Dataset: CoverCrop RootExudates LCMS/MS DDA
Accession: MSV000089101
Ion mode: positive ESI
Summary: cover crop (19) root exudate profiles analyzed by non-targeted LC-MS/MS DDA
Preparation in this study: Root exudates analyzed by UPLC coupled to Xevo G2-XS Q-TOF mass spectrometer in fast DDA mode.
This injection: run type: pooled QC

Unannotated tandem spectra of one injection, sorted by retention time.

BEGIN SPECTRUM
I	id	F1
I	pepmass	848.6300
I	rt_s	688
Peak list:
848.637/100, 831.599/17
133.087/11, 831.626/9
177.111/5, 89.062/4
330.311/3, 175.092/3
221.139/3, 675.863/3
END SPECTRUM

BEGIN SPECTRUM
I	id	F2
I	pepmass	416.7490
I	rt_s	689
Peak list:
375.235/100, 373.343/85
140.065/82, 134.087/69
151.080/64, 87.047/62
159.123/62, 286.111/62
376.258/62, 188.072/59
END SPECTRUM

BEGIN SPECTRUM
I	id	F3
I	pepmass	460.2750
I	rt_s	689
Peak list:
256.091/100, 369.280/79
405.262/69, 419.184/48
444.333/44, 423.288/43
111.966/41, 319.092/41
389.309/41, 416.277/41
END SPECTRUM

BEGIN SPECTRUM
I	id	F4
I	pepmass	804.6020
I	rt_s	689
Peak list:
804.607/100, 787.574/22
177.114/19, 133.088/19
788.585/15, 265.165/11
329.310/9, 353.221/6
285.279/6, 89.059/5
END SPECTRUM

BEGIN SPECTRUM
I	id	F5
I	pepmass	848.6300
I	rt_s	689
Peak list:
848.634/100, 285.283/16
831.621/16, 831.585/16
133.084/15, 89.060/14
133.093/10, 485.301/8
353.220/8, 127.146/7
END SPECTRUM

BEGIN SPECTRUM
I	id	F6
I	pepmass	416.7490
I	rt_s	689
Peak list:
247.139/100, 377.246/76
147.118/59, 202.914/46
247.249/46, 376.300/46
238.135/44, 374.372/42
83.078/41, 290.836/41
END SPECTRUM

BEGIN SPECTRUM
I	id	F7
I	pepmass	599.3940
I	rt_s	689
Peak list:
301.138/100, 331.193/90
525.341/60, 566.221/50
406.214/45, 219.061/43
553.350/43, 133.085/42
325.199/40, 551.401/38
END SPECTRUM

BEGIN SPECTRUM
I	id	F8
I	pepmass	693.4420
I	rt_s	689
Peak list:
511.280/100, 665.415/95
111.084/88, 648.985/81
274.169/76, 57.069/68
595.893/68, 465.436/66
633.985/66, 665.435/66
END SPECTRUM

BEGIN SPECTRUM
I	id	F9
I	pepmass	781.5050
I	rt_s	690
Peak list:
781.513/100, 721.501/2
375.317/1, 266.127/1
381.250/1, 462.340/1
605.240/1, 572.680/1
742.179/1, 459.531/1
END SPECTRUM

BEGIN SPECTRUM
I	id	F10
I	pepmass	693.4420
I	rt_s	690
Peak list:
340.178/100, 496.356/51
679.092/36, 609.271/34
443.085/30, 644.423/28
548.326/27, 431.193/25
573.497/25, 630.997/25
END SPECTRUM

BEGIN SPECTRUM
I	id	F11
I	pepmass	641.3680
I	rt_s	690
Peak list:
525.351/100, 525.337/39
610.382/32, 525.849/31
599.342/26, 225.890/21
511.370/21, 202.046/20
555.371/20, 516.351/18
END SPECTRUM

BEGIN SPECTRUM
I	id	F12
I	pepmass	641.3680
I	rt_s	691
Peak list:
525.360/100, 525.856/58
89.060/36, 177.101/29
449.226/28, 265.285/26
423.394/24, 526.354/24
568.419/24, 100.122/23
END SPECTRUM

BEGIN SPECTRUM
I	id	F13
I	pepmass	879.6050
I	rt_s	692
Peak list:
879.599/100, 817.430/4
321.156/2, 563.503/2
525.359/2, 721.507/2
781.538/2, 764.458/2
770.897/2, 834.510/2
END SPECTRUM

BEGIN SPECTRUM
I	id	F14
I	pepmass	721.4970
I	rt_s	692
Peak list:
633.651/100, 315.089/66
455.253/49, 682.918/47
611.416/42, 142.158/41
488.988/34, 408.261/33
510.742/31, 475.772/30
END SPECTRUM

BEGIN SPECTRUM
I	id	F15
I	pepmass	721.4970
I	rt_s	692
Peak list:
676.276/100, 335.042/80
639.582/77, 637.238/64
674.394/61, 699.368/55
195.132/45, 662.969/42
703.444/42, 297.676/41
END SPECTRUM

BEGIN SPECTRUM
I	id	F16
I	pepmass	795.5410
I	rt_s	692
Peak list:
338.311/100, 572.414/100
664.327/100, 256.064/94
627.108/81, 445.194/77
528.767/71, 629.438/71
718.410/68, 197.089/65
END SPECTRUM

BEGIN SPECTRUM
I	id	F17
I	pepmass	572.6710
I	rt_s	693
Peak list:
164.923/100, 342.329/85
556.354/66, 369.225/56
531.176/56, 491.092/53
524.010/53, 239.083/48
167.044/47, 404.775/45
END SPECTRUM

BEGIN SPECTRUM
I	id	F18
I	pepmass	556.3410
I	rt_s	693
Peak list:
556.333/100, 133.086/81
209.109/64, 534.327/53
534.354/49, 119.088/46
242.165/42, 546.846/42
331.137/38, 250.174/35
END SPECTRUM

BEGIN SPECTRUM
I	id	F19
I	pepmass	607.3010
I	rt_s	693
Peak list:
577.928/100, 181.132/75
456.775/55, 543.399/52
303.171/48, 228.288/43
589.312/42, 277.131/38
456.388/38, 456.926/38
END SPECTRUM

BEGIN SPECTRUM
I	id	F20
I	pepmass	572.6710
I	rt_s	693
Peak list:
572.679/100, 89.060/29
534.354/20, 313.055/13
405.344/12, 496.345/11
345.890/10, 415.327/10
533.281/9, 528.038/9
END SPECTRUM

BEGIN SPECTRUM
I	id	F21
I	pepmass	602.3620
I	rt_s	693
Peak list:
602.365/100, 369.153/52
453.545/34, 460.353/33
562.635/33, 433.325/30
175.128/28, 432.279/27
563.006/27, 561.339/26
END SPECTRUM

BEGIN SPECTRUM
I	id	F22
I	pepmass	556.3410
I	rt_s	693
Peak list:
556.342/100, 507.459/18
231.057/17, 477.278/17
374.065/11, 181.097/10
283.261/10, 101.100/9
347.257/9, 391.407/9
END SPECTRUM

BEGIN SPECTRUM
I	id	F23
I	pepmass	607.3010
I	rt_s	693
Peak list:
516.161/100, 517.453/100
450.195/75, 537.931/59
567.311/54, 394.983/52
547.848/41, 464.192/40
203.076/38, 486.941/38
END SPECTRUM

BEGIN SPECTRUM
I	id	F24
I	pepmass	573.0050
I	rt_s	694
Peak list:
303.956/100, 483.283/75
487.317/73, 509.766/71
413.148/68, 441.017/61
442.661/56, 532.226/56
483.386/54, 440.906/51
END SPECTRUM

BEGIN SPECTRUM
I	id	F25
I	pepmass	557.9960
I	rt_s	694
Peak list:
371.181/100, 157.096/52
151.077/51, 542.409/33
234.932/27, 189.045/23
459.405/23, 525.352/23
90.976/22, 82.944/21
END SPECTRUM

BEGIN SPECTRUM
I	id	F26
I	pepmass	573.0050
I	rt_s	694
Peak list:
387.213/100, 208.136/72
249.185/63, 467.316/49
534.350/46, 277.138/44
534.319/42, 113.109/37
384.209/37, 386.098/37
END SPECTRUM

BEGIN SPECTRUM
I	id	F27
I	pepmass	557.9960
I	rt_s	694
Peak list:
459.437/100, 525.339/95
459.412/91, 194.169/80
307.120/73, 151.086/67
340.171/55, 385.767/55
497.400/50, 280.106/45
END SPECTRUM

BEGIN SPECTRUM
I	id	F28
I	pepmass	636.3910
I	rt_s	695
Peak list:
636.398/100, 555.182/8
348.264/7, 537.483/6
616.038/6, 411.186/5
352.187/5, 525.196/5
133.083/5, 546.095/5
END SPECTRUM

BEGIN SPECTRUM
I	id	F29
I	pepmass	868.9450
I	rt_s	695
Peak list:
868.941/100, 573.205/8
620.060/5, 833.019/5
852.452/5, 410.902/5
551.952/4, 754.259/4
573.309/4, 824.492/4
END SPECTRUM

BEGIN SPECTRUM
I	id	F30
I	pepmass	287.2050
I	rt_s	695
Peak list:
179.158/100, 244.118/94
179.135/57, 145.106/56
109.106/54, 259.127/53
91.055/51, 121.104/48
205.168/45, 259.137/44
END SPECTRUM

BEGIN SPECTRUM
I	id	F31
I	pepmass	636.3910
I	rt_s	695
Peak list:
636.394/100, 493.349/18
217.081/16, 606.335/13
361.168/12, 497.785/12
581.236/11, 413.234/10
290.217/10, 422.236/10
END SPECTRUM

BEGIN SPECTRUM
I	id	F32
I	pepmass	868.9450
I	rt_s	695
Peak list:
868.937/100, 710.841/13
801.477/11, 534.304/8
822.991/7, 834.529/7
519.370/7, 727.260/7
846.887/7, 585.307/6
END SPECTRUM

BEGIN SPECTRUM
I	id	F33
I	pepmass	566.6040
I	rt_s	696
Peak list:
525.366/100, 217.055/80
451.287/69, 455.297/67
442.814/59, 485.159/51
539.883/51, 170.021/49
527.351/45, 306.148/43
END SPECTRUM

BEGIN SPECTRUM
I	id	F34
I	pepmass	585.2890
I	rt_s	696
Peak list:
585.297/100, 443.155/21
362.203/18, 249.078/10
544.358/8, 313.016/8
177.111/7, 226.100/7
418.202/7, 178.119/7
END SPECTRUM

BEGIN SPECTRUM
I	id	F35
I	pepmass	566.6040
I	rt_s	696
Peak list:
526.273/100, 399.350/88
196.911/49, 527.255/49
285.155/38, 491.472/38
227.185/36, 436.329/36
323.090/34, 261.145/33
END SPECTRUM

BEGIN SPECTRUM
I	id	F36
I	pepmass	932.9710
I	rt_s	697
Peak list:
932.962/100, 629.246/7
101.061/7, 876.515/6
914.390/5, 710.259/3
910.586/3, 632.332/3
160.112/3, 680.880/3
END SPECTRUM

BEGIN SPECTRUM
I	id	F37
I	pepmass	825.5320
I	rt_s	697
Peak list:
825.524/100, 642.790/11
743.020/9, 174.032/7
744.144/6, 758.851/6
695.375/5, 748.470/5
567.470/4, 763.453/4
END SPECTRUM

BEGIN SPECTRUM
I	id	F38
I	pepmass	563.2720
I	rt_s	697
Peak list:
441.812/100, 405.285/36
119.959/34, 473.362/31
522.357/31, 547.157/22
185.026/21, 441.792/21
320.297/19, 527.286/19
END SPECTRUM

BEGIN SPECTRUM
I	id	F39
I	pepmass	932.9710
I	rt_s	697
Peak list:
932.960/100, 866.613/11
823.950/9, 620.432/8
687.364/3, 913.939/3
714.972/3, 745.866/3
850.974/3, 276.174/3
END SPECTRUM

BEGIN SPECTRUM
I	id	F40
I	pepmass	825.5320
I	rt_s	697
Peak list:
825.536/100, 593.279/13
758.969/10, 667.584/6
290.110/5, 594.907/5
617.291/5, 428.829/4
767.485/4, 365.144/4
END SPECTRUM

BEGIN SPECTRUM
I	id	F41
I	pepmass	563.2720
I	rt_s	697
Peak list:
441.811/100, 563.275/87
342.897/58, 221.236/38
518.070/25, 279.204/24
418.445/22, 386.940/19
135.106/18, 249.101/18
END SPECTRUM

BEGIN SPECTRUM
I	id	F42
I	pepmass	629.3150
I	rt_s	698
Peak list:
89.066/100, 145.044/59
462.311/51, 612.588/38
600.406/35, 506.971/35
486.333/33, 588.325/31
531.277/30, 332.871/27
END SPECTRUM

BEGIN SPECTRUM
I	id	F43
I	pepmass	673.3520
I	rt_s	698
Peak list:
673.348/100, 460.284/17
605.222/14, 145.123/14
379.833/10, 497.149/10
255.132/8, 543.300/8
610.352/7, 446.282/7
END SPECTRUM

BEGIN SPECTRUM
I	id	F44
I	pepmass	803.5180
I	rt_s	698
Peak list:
803.511/100, 271.157/12
620.407/11, 113.065/10
625.089/9, 393.021/9
722.009/7, 744.192/7
673.911/7, 665.442/6
END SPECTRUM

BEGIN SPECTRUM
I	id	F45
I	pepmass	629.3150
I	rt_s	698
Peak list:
140.074/100, 488.133/98
117.090/71, 175.140/59
569.370/59, 133.088/49
135.084/49, 493.225/48
568.220/46, 571.397/46
END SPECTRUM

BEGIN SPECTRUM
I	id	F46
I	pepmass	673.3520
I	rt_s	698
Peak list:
673.356/100, 460.293/15
632.072/12, 651.431/12
473.280/11, 309.197/9
491.285/8, 394.279/7
407.239/7, 89.065/6
END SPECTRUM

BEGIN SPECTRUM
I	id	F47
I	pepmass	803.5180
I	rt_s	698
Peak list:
803.522/100, 716.731/12
784.150/11, 800.938/9
463.222/8, 425.081/7
500.912/7, 642.032/7
385.187/6, 551.413/6
END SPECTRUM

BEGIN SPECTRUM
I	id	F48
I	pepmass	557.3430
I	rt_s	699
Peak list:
557.340/100, 541.479/48
167.102/40, 539.845/37
539.863/34, 476.439/30
253.200/29, 320.231/26
512.354/23, 538.737/22
END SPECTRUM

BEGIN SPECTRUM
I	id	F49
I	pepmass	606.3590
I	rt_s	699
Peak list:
230.956/100, 217.083/91
175.133/70, 547.291/58
585.875/58, 117.098/54
117.092/49, 257.117/49
588.612/49, 395.262/44
END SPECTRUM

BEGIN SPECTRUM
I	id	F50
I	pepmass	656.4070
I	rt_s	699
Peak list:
370.840/100, 656.402/95
616.233/59, 235.072/52
636.734/47, 620.400/45
517.207/41, 305.139/39
351.202/38, 388.071/36
END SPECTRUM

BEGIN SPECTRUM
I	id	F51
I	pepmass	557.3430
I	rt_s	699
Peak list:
164.101/100, 512.825/97
539.370/88, 208.172/78
255.133/62, 516.211/62
261.128/60, 498.355/59
505.319/53, 80.953/48
END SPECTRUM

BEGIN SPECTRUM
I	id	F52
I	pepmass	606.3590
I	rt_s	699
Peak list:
577.401/100, 532.190/38
490.235/36, 428.226/34
377.136/29, 447.282/29
444.246/26, 227.120/25
431.190/25, 574.367/24
END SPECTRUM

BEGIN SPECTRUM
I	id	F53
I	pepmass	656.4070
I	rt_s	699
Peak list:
510.215/100, 394.297/98
525.447/91, 427.216/82
120.993/73, 558.402/64
383.928/62, 301.171/60
593.339/56, 141.033/51
END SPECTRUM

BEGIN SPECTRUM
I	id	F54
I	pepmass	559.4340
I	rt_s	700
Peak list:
559.426/100, 499.420/22
222.139/17, 222.125/15
222.112/11, 497.408/11
179.122/7, 229.936/7
370.232/6, 557.006/6
END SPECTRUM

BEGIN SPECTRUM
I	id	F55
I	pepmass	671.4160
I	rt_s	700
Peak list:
671.416/100, 654.360/11
123.048/10, 607.288/8
632.284/7, 89.058/7
320.155/7, 331.201/6
471.380/5, 519.400/5
END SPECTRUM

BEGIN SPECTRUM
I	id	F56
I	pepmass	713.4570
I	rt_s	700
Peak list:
713.447/100, 85.107/54
299.177/52, 666.413/52
224.140/43, 524.595/37
315.171/32, 607.184/32
174.074/30, 355.281/30
END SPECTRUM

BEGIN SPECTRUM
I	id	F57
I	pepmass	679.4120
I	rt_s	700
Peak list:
679.411/100, 600.450/70
366.222/61, 657.441/61
547.870/52, 469.265/44
268.197/35, 305.161/35
335.143/35, 473.213/35
END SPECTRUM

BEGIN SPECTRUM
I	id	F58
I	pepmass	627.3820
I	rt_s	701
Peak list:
323.160/100, 259.163/84
327.209/42, 371.241/42
331.186/38, 578.353/35
174.125/34, 238.884/34
265.101/34, 427.214/34
END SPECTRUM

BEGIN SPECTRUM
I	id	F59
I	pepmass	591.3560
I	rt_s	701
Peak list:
272.945/100, 297.852/77
386.207/77, 348.301/59
193.052/56, 517.341/56
465.284/54, 57.064/49
245.087/43, 551.329/43
END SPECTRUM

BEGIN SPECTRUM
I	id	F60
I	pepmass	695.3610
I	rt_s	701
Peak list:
695.369/100, 437.348/11
653.972/5, 365.309/4
211.162/4, 684.883/3
540.554/3, 611.373/3
613.479/3, 226.128/3
END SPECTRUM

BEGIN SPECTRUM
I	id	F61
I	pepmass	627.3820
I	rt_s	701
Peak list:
133.090/100, 598.404/72
266.075/71, 542.333/71
293.937/65, 89.065/62
413.181/50, 598.419/50
610.396/50, 247.152/48
END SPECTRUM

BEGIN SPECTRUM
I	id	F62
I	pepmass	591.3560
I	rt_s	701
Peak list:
338.154/100, 291.135/75
573.496/75, 544.948/68
395.153/63, 545.362/59
371.185/54, 287.152/52
391.128/52, 407.320/48
END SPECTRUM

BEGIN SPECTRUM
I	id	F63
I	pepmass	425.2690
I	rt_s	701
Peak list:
101.964/100, 383.229/77
193.102/74, 217.164/69
341.082/66, 147.122/60
59.059/57, 142.938/57
228.185/57, 303.707/57
END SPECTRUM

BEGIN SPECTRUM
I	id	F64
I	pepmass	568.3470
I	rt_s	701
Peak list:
495.376/100, 259.184/97
338.084/97, 549.751/97
528.296/95, 524.288/85
283.264/80, 296.132/74
526.271/74, 541.439/74
END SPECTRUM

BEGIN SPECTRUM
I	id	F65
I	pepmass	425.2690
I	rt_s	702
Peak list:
185.070/100, 385.256/77
137.138/54, 205.175/50
252.074/50, 331.203/50
219.104/46, 154.112/44
131.084/38, 281.132/38
END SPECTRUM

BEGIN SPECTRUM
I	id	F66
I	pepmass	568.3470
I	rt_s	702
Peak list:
187.045/100, 466.288/84
289.875/78, 501.331/78
510.457/76, 213.157/71
523.129/59, 264.144/50
284.262/48, 374.230/45
END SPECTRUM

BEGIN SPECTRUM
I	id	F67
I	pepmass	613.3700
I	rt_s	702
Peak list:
216.136/100, 573.304/77
177.113/66, 452.296/58
573.391/58, 115.113/48
89.062/47, 263.073/45
363.236/42, 512.317/42
END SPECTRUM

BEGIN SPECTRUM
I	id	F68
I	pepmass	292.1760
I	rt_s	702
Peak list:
221.121/100, 277.086/31
209.117/28, 208.116/26
234.142/25, 262.151/24
210.128/18, 277.191/18
235.140/17, 171.120/16
END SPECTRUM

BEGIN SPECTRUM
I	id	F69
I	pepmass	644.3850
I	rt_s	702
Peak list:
621.742/100, 592.131/80
599.354/80, 525.063/68
622.390/68, 98.993/59
309.165/59, 626.368/56
613.382/51, 123.114/49
END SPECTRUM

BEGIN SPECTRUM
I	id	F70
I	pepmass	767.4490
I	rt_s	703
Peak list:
767.454/100, 577.724/5
243.197/2, 601.052/2
361.123/1, 598.304/1
550.433/1, 632.434/1
707.927/1, 610.250/1
END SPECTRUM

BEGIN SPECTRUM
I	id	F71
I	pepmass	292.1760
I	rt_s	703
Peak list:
292.172/100, 174.121/50
210.130/47, 249.146/41
163.136/35, 235.116/35
277.100/32, 194.098/31
250.158/30, 252.193/30
END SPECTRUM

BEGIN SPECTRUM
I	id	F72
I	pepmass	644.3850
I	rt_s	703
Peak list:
596.399/100, 446.751/82
132.079/79, 327.828/76
570.342/76, 346.132/74
413.110/68, 260.134/66
348.871/66, 421.787/66
END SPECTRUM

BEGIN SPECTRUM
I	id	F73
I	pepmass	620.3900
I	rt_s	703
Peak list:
571.897/100, 441.849/88
592.261/73, 502.396/71
598.349/71, 281.247/68
418.252/66, 498.236/66
208.135/61, 261.142/61
END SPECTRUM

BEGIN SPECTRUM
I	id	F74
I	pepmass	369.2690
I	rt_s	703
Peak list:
301.200/100, 129.106/96
125.023/84, 352.275/67
282.146/53, 338.242/53
137.135/51, 353.231/51
268.021/49, 199.065/47
END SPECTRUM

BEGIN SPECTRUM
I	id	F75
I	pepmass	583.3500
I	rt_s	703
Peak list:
538.048/100, 322.675/98
133.089/93, 254.883/90
185.091/80, 401.266/80
371.220/78, 207.091/73
285.173/68, 203.165/66
END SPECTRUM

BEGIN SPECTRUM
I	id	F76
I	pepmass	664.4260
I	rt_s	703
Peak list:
664.434/100, 587.366/9
331.969/7, 646.555/6
623.367/6, 308.121/5
397.139/5, 629.860/5
227.120/5, 460.817/5
END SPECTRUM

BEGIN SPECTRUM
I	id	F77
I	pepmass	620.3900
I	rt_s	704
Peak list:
603.899/100, 516.224/61
515.424/53, 585.465/50
435.123/45, 602.042/32
279.139/31, 538.872/31
540.382/31, 595.603/31
END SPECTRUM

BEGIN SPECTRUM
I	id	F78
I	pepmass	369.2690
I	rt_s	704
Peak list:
137.062/100, 329.302/98
128.114/93, 230.175/87
172.027/85, 122.035/77
170.101/62, 100.957/48
295.157/48, 235.104/46
END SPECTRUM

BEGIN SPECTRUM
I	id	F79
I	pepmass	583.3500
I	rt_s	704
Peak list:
554.881/100, 249.192/98
506.969/93, 161.121/89
501.282/78, 226.073/67
520.313/60, 267.158/56
251.119/53, 186.122/51
END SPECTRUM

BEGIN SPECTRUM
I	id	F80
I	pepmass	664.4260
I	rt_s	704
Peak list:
623.381/100, 494.802/86
296.127/81, 542.400/78
405.458/75, 87.080/72
581.776/67, 165.088/61
581.867/58, 623.184/58
END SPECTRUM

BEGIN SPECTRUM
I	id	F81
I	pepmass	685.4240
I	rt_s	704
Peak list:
685.431/100, 407.243/8
249.182/7, 650.941/7
667.022/7, 459.316/6
559.383/6, 492.347/6
585.309/5, 679.955/5
END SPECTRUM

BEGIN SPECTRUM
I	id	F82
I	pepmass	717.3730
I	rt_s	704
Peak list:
717.376/100, 577.534/15
392.827/11, 436.279/9
255.169/8, 589.979/7
634.357/7, 446.818/7
475.203/7, 468.888/7
END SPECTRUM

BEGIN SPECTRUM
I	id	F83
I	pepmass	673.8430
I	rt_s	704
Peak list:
627.381/100, 107.967/64
137.024/64, 445.975/64
98.925/60, 633.959/60
251.130/57, 591.344/57
629.533/55, 395.194/52
END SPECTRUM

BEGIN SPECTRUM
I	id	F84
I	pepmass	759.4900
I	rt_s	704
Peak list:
759.493/100, 710.451/9
268.780/5, 717.876/5
275.141/4, 435.074/4
145.121/3, 297.792/3
700.066/3, 117.083/3
END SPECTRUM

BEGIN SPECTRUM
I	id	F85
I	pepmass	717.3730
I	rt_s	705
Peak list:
717.374/100, 635.554/12
702.358/10, 466.217/9
519.355/9, 675.449/8
435.774/7, 668.930/7
157.135/6, 488.752/6
END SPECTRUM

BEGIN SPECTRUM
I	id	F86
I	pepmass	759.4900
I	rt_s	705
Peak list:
759.492/100, 656.146/4
259.099/3, 713.483/3
710.423/3, 710.919/3
742.740/3, 207.102/3
711.928/3, 215.137/3
END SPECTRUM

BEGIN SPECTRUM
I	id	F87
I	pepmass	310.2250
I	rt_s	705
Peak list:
199.152/100, 310.227/76
228.228/71, 144.142/63
229.166/51, 252.179/47
113.060/44, 97.104/42
107.056/42, 199.795/42
END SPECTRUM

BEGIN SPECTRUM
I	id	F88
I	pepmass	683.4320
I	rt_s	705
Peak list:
157.106/100, 662.034/90
406.318/85, 398.324/81
158.095/78, 644.406/76
399.287/66, 355.211/56
445.320/51, 446.231/51
END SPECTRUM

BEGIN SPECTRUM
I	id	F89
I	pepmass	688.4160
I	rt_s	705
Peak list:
533.321/100, 480.222/94
523.158/88, 177.123/83
606.942/73, 661.395/65
457.365/63, 218.163/58
369.093/56, 399.293/54
END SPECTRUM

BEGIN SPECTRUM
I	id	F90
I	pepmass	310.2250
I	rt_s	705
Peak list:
310.225/100, 91.064/78
225.155/43, 228.149/33
239.173/31, 210.140/27
175.113/23, 69.076/21
81.075/21, 185.108/21
END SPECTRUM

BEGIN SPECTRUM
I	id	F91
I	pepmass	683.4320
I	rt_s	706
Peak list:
644.410/100, 623.494/78
429.090/67, 57.073/63
613.235/63, 305.247/61
673.463/61, 447.261/57
503.392/57, 539.242/57
END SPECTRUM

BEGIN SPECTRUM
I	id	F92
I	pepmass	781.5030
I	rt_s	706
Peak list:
781.510/100, 733.480/13
690.042/11, 732.451/10
763.578/8, 503.164/8
305.209/7, 520.911/5
408.420/5, 733.968/5
END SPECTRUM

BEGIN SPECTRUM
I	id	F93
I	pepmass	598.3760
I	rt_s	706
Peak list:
143.079/100, 189.155/91
580.369/79, 251.127/76
290.196/71, 507.307/71
525.332/67, 513.973/64
281.141/60, 308.144/57
END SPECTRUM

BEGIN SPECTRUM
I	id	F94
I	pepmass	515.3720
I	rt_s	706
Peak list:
475.308/100, 226.968/45
437.151/36, 498.267/35
506.789/34, 371.095/33
456.385/30, 249.173/29
512.200/27, 197.038/25
END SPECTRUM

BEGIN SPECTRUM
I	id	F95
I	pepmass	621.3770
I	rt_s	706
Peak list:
593.389/100, 175.151/87
575.328/72, 480.226/67
301.006/65, 474.835/62
115.035/60, 286.102/60
472.352/60, 508.139/60
END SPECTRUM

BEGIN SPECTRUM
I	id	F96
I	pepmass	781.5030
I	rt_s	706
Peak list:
685.847/100, 544.583/86
322.179/29, 632.020/27
665.434/26, 698.421/26
727.256/26, 741.429/26
442.752/25, 732.962/25
END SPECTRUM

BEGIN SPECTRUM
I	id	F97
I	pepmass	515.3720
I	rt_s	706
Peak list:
247.943/100, 174.037/61
285.228/34, 375.193/34
385.042/30, 286.220/29
183.972/28, 327.225/28
434.178/28, 498.356/26
END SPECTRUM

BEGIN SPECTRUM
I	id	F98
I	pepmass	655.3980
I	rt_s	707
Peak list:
291.130/100, 187.116/93
445.290/93, 276.134/65
117.093/63, 444.854/58
512.122/51, 103.076/49
515.375/49, 615.312/49
END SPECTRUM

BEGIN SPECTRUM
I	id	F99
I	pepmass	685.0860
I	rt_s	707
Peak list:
685.081/100, 663.746/33
314.196/25, 643.976/16
267.077/15, 272.210/14
299.925/14, 145.050/14
254.818/13, 432.321/13
END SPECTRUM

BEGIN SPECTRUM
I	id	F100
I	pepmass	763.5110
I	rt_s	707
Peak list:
420.370/100, 203.166/64
546.422/64, 746.384/60
702.460/55, 267.030/53
411.270/53, 233.177/47
316.862/47, 399.198/45
END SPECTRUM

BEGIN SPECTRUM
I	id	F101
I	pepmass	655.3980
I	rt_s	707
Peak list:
655.392/100, 570.872/65
583.669/36, 422.161/30
623.378/27, 520.808/26
415.272/20, 509.404/19
336.842/18, 231.061/17
END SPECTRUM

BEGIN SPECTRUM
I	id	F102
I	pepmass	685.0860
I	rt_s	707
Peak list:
650.968/100, 416.167/65
158.093/52, 316.094/42
406.318/39, 681.057/38
547.208/35, 558.249/33
349.241/30, 371.230/30
END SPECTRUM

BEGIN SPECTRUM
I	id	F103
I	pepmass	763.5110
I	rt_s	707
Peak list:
230.156/100, 351.336/93
457.244/90, 223.140/83
300.187/80, 657.459/80
680.235/80, 722.269/80
749.201/80, 491.003/77
END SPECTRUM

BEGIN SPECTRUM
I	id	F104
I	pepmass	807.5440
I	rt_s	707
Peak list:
763.407/100, 169.122/81
586.220/61, 693.217/61
747.433/54, 249.168/52
605.251/52, 723.096/52
577.812/46, 667.434/44
END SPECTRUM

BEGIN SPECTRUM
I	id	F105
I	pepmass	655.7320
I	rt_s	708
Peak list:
571.357/100, 603.392/34
653.468/30, 419.320/26
155.105/23, 376.288/20
240.054/19, 526.337/19
488.989/19, 392.993/17
END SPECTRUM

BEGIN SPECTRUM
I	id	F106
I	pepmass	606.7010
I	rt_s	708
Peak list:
318.954/100, 391.799/81
590.379/81, 329.199/75
132.101/67, 234.944/67
580.991/67, 179.176/64
310.989/64, 553.246/64
END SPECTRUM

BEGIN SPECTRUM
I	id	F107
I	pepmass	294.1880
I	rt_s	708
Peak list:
294.187/100, 199.032/96
210.133/92, 210.152/89
182.091/77, 135.084/70
223.137/60, 233.162/55
249.117/53, 105.069/51
END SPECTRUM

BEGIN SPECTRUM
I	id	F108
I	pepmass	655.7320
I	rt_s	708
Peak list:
493.071/100, 616.351/97
575.882/80, 633.677/74
358.328/64, 233.168/57
286.174/52, 430.369/51
605.391/43, 574.041/41
END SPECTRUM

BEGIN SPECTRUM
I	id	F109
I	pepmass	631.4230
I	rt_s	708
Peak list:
503.339/100, 463.256/73
603.977/71, 498.292/60
592.867/49, 414.193/47
345.171/43, 549.281/42
216.124/40, 117.090/38
END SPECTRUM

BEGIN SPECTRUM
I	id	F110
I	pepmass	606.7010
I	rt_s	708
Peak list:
159.146/100, 391.181/52
564.703/48, 565.381/41
563.420/34, 588.283/30
187.117/27, 492.287/26
308.095/25, 521.328/25
END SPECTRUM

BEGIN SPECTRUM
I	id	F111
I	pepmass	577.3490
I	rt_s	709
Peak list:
367.182/100, 556.088/80
419.258/67, 231.256/57
215.133/54, 301.085/51
479.246/49, 405.229/48
537.350/48, 177.117/46
END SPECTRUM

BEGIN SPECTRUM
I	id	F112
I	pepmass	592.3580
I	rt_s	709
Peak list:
575.467/100, 345.243/51
261.133/49, 350.383/44
368.978/42, 419.192/42
560.860/42, 305.247/39
413.742/39, 469.283/37
END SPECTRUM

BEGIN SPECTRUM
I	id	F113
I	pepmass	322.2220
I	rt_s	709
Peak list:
318.307/100, 67.055/76
93.067/73, 280.165/73
233.125/61, 95.087/59
305.169/51, 249.992/46
207.084/44, 109.105/42
END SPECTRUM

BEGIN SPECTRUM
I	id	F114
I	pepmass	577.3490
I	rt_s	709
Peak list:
367.191/100, 263.187/52
554.347/49, 155.122/48
229.141/43, 133.105/39
475.003/39, 446.335/38
495.383/38, 423.284/36
END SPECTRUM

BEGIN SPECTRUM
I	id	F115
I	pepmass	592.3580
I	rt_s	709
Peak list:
367.209/100, 394.211/96
253.045/88, 566.320/75
507.341/67, 569.843/67
570.352/63, 89.061/54
247.047/54, 307.252/54
END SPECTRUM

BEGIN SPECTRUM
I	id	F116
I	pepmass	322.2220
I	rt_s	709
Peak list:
264.149/100, 163.068/62
123.126/48, 254.191/46
305.269/46, 181.881/43
178.095/39, 207.184/39
277.134/39, 163.013/38
END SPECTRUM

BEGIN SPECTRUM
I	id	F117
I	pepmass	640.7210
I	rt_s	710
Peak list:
640.725/100, 227.135/54
445.271/36, 237.158/31
613.710/26, 513.817/25
600.349/25, 614.023/25
235.162/21, 187.077/20
END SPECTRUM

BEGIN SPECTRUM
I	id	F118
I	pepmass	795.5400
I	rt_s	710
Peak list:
795.545/100, 529.940/7
301.079/6, 439.318/5
709.670/5, 755.978/5
590.726/4, 662.676/4
141.091/4, 557.651/4
END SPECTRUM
